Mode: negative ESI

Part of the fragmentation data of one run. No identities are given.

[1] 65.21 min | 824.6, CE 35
mz,intensity
764.2,100
765.3,18
762.3,5

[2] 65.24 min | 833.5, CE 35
mz,intensity
553.2,100
391.2,47
255.2,28
577.2,22
279.3,16
571.3,14
554.2,13
297.0,10
241.0,8
392.2,8

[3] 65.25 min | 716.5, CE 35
mz,intensity
281.1,100
255.2,31
452.2,15
282.2,10
256.3,6
279.1,4
253.2,4

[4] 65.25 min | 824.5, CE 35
mz,intensity
764.3,100
765.4,26
763.7,8
762.4,4

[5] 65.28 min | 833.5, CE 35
mz,intensity
553.2,100
391.1,66
255.3,36
577.2,24
554.3,24
571.3,22
297.1,19
240.9,18
279.2,17
415.2,9

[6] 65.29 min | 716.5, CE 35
mz,intensity
281.2,100
255.2,31
452.1,17
282.3,17
280.5,5
279.4,5
671.0,4
256.3,4

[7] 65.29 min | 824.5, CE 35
mz,intensity
764.2,100
765.3,26
279.2,3
777.1,3

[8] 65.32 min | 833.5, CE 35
mz,intensity
553.2,100
391.1,48
255.3,36
571.1,21
577.2,15
554.1,15
241.0,11
279.1,11
297.1,10
392.1,10

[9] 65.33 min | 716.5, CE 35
mz,intensity
281.2,100
255.2,29
452.1,13
282.2,12
279.2,5
256.3,4

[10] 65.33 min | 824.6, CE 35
mz,intensity
764.3,100
765.4,16
762.3,5

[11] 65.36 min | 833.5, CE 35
mz,intensity
553.2,100
391.1,70
255.2,42
577.3,32
571.3,23
554.4,22
279.2,19
297.1,19
241.0,16
599.3,13

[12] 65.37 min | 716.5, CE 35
mz,intensity
281.2,100
255.1,31
452.2,18
282.2,11
256.2,4
279.2,4
453.3,4
478.2,3

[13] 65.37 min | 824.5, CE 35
mz,intensity
764.3,100
765.3,15
762.4,4

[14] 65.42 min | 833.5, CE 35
mz,intensity
553.2,100
391.1,66
255.2,38
554.2,25
571.3,25
577.2,24
279.2,17
297.0,17
241.0,15
599.3,14

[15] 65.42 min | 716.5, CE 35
mz,intensity
281.2,100
255.2,26
452.2,15
282.2,13
279.2,5
256.1,4
453.2,3
253.2,3

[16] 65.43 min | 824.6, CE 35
mz,intensity
764.3,100
765.4,26
762.3,4
777.2,4

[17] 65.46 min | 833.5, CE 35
mz,intensity
553.2,100
391.1,54
255.3,44
571.3,22
554.2,20
297.1,18
279.3,17
241.0,16
577.2,14
599.3,11

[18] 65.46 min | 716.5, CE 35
mz,intensity
281.1,100
255.3,28
452.3,14
282.3,12
279.1,4
256.2,4
671.1,3

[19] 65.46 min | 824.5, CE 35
mz,intensity
764.2,100
765.2,14
762.2,5

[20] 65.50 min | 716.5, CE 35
mz,intensity
281.2,100
255.2,32
452.2,14
282.2,12
256.3,4
253.2,4
453.2,3

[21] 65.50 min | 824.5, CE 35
mz,intensity
764.3,100
765.4,20
762.4,4

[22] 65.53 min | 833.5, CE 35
mz,intensity
553.1,100
391.1,54
255.2,32
554.2,26
571.3,19
297.0,17
577.2,17
241.1,16
392.2,13
279.3,12

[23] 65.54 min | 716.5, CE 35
mz,intensity
281.1,100
255.2,32
452.2,12
282.3,12
279.2,5
256.3,4
453.2,3
478.1,3

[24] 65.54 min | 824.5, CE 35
mz,intensity
764.2,100
765.3,15
762.3,4

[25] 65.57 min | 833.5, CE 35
mz,intensity
553.2,100
391.1,55
255.2,34
571.3,22
241.1,19
577.1,18
279.1,17
297.1,16
554.2,16
599.3,13

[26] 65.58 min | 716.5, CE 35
mz,intensity
281.2,100
255.2,31
452.2,14
282.2,14
256.2,6
279.3,4
453.3,3
478.2,3

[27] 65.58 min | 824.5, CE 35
mz,intensity
764.2,100
765.3,24
762.3,5
776.9,3

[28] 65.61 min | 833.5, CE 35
mz,intensity
553.2,100
391.2,63
255.2,40
571.3,25
554.3,21
241.1,19
577.2,19
415.1,19
279.2,18
296.9,16

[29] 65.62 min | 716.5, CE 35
mz,intensity
281.3,100
255.2,31
452.1,14
282.2,13
453.2,5
256.3,4
279.2,3

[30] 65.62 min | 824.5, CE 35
mz,intensity
764.3,100
765.3,17
763.7,10
762.3,5
